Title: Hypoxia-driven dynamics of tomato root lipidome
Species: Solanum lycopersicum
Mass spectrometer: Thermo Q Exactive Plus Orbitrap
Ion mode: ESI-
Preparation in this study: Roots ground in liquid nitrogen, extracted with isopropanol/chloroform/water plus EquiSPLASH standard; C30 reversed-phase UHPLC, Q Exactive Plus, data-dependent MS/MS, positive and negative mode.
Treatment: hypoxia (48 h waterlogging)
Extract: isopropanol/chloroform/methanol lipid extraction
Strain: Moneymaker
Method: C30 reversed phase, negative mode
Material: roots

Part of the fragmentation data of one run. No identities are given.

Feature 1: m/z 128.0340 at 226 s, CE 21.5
128.034 : 100; 115.149 : 24; 106.146 : 22; 50.934 : 22

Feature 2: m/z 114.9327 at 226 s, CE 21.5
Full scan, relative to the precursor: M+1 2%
114.933 : 100; 99.924 : 80; 97.930 : 8; 68.994 : 10

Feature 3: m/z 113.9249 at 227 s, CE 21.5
113.925 : 100; 97.930 : 12; 69.998 : 20; 68.994 : 23

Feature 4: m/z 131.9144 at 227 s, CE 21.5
115.919 : 100; 100.932 : 6; 99.924 : 23

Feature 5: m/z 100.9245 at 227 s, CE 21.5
100.925 : 100; 71.007 : 1

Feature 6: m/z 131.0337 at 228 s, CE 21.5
113.925 : 97; 99.924 : 100; 92.097 : 7; 87.044 : 28; 85.065 : 8; 55.895 : 6

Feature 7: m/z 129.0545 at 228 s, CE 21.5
99.924 : 19; 97.930 : 11; 85.028 : 18; 70.034 : 100

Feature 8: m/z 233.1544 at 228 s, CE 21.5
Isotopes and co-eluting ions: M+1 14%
233.154 : 100; 208.910 : 2; 85.944 : 1

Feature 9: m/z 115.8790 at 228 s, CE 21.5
115.877 : 7; 99.924 : 100; 70.985 : 7; 70.980 : 9

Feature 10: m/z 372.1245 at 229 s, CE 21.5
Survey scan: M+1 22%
355.086 : 11; 341.980 : 8; 327.128 : 100; 212.911 : 18; 200.859 : 24; 144.922 : 35; 115.919 : 23; 100.932 : 15; 99.924 : 47

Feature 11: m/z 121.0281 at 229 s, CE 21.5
121.028 : 100; 103.513 : 4; 96.812 : 4; 71.529 : 4; 71.164 : 10; 71.160 : 16; 57.466 : 4; 53.883 : 4; 52.335 : 4

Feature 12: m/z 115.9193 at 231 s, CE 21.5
115.919 : 100; 99.924 : 8; 97.930 : 1

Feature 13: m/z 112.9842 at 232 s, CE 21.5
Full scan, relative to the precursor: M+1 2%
112.984 : 10; 68.994 : 100

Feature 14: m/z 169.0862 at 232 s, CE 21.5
169.086 : 26; 134.893 : 10; 125.096 : 100; 70.983 : 31; 54.920 : 7

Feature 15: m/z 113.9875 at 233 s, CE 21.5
113.988 : 18; 97.930 : 58; 94.901 : 10; 69.998 : 85; 68.994 : 100

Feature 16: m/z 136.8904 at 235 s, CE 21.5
136.890 : 100; 127.861 : 5; 93.044 : 4; 93.033 : 12; 52.939 : 3

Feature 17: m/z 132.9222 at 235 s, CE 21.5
132.922 : 23; 116.919 : 5; 115.919 : 100; 100.932 : 7

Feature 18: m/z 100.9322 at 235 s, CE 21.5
100.932 : 100; 83.929 : 1; 70.095 : 2; 70.091 : 5

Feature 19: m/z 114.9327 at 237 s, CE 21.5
114.933 : 100; 99.924 : 69; 97.930 : 11; 68.994 : 8; 59.995 : 2

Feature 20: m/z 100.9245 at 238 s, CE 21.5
100.961 : 1; 100.932 : 100; 100.925 : 70; 99.924 : 45

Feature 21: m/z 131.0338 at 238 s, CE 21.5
131.034 : 17; 114.937 : 7; 113.925 : 100; 99.924 : 70; 88.115 : 8; 87.044 : 20; 85.064 : 12

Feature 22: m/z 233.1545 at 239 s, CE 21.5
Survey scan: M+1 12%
233.154 : 100; 160.186 : 2; 130.908 : 1; 129.017 : 1; 73.982 : 1; 71.075 : 2

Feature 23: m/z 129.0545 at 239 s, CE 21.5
108.285 : 25; 103.245 : 26; 100.511 : 29; 99.924 : 57; 85.028 : 33; 77.423 : 28; 71.163 : 70; 71.159 : 100; 69.020 : 30; 61.428 : 28; 55.432 : 26

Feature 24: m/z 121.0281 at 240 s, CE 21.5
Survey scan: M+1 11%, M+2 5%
121.028 : 100; 97.267 : 6; 78.736 : 4; 69.438 : 76; 52.381 : 4

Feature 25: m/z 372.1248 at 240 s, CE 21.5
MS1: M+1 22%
336.146 : 12; 327.127 : 100; 213.918 : 15; 212.909 : 22; 200.858 : 34; 199.850 : 16; 163.929 : 10; 144.922 : 39; 115.919 : 27; 100.932 : 13; 99.924 : 68

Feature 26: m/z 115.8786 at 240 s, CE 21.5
115.881 : 5; 99.924 : 100

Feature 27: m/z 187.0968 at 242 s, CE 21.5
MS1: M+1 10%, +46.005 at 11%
187.097 : 100; 159.893 : 5; 158.892 : 5; 152.105 : 5; 143.897 : 6; 142.928 : 5; 125.096 : 40; 115.919 : 6; 113.925 : 38; 99.924 : 13; 98.938 : 14; 97.930 : 10; 73.965 : 4

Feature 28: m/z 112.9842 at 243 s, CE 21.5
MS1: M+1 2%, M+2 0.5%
112.984 : 10; 68.994 : 100

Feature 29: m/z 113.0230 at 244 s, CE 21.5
68.994 : 100

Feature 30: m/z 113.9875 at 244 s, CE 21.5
113.987 : 24; 112.066 : 8; 97.930 : 42; 84.966 : 7; 69.997 : 82; 68.994 : 100; 65.095 : 7

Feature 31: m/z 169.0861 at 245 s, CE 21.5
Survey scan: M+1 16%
169.086 : 34; 134.894 : 12; 127.913 : 9; 125.096 : 100; 60.886 : 8

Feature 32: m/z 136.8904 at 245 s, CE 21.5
136.890 : 100; 124.010 : 2; 100.991 : 3; 93.044 : 5; 93.033 : 9; 87.085 : 3

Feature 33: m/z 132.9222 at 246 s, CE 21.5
132.922 : 20; 116.920 : 3; 115.919 : 100; 100.932 : 6

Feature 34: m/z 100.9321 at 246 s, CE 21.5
100.932 : 100; 52.956 : 1

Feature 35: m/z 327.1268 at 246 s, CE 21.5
327.127 : 100; 317.676 : 3; 116.927 : 8; 60.965 : 2

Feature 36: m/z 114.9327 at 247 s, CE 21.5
114.933 : 100; 99.924 : 78; 97.930 : 8; 93.898 : 2; 71.049 : 2; 68.994 : 6

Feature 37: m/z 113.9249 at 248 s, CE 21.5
113.925 : 100; 97.930 : 8; 69.998 : 17; 68.994 : 21

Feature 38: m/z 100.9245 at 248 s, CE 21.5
100.925 : 100; 83.929 : 1

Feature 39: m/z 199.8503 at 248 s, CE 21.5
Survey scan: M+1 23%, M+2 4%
199.850 : 100; 168.789 : 1; 158.063 : 1; 99.924 : 3

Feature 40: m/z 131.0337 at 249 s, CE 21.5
131.034 : 10; 113.925 : 88; 99.924 : 100; 87.044 : 14; 85.064 : 9; 84.951 : 7; 60.970 : 7

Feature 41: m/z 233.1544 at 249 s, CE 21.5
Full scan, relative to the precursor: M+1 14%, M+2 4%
233.154 : 100; 147.852 : 1; 115.424 : 1; 83.048 : 2; 77.661 : 2; 72.227 : 1; 69.732 : 6; 69.727 : 12; 62.114 : 1

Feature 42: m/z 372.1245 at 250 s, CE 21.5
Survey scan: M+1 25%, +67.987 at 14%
327.127 : 100; 324.265 : 8; 284.931 : 8; 233.959 : 9; 212.911 : 21; 200.858 : 25; 147.043 : 11; 144.922 : 48; 116.928 : 9; 115.919 : 41; 100.932 : 11; 99.924 : 55; 82.029 : 8; 58.028 : 8

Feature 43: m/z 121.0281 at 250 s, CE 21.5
121.028 : 100; 108.919 : 4; 97.266 : 7; 96.839 : 4; 83.501 : 4; 69.552 : 41; 69.548 : 19; 59.124 : 3

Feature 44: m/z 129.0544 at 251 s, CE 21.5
129.054 : 27; 116.883 : 18; 99.924 : 28; 79.097 : 15; 74.933 : 17; 70.983 : 100

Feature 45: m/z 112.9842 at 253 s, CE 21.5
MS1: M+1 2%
112.984 : 11; 68.994 : 100

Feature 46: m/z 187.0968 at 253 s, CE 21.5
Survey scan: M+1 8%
187.097 : 100; 169.086 : 6; 159.893 : 8; 158.892 : 5; 143.898 : 10; 142.928 : 8; 125.096 : 44; 115.919 : 9; 113.925 : 33; 99.924 : 10; 98.937 : 17; 97.930 : 10; 70.093 : 5; 69.900 : 5

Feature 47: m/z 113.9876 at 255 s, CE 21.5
113.988 : 19; 97.930 : 44; 69.998 : 80; 68.994 : 100

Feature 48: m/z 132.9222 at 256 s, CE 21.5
132.922 : 19; 116.920 : 5; 115.919 : 100; 100.932 : 6

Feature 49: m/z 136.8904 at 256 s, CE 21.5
136.890 : 100; 95.067 : 3; 93.044 : 7; 93.033 : 11; 72.948 : 3; 62.946 : 3; 58.974 : 3; 57.046 : 3; 52.995 : 3

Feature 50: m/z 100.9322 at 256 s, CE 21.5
100.932 : 100; 79.056 : 1

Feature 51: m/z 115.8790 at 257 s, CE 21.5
115.880 : 8; 99.924 : 100
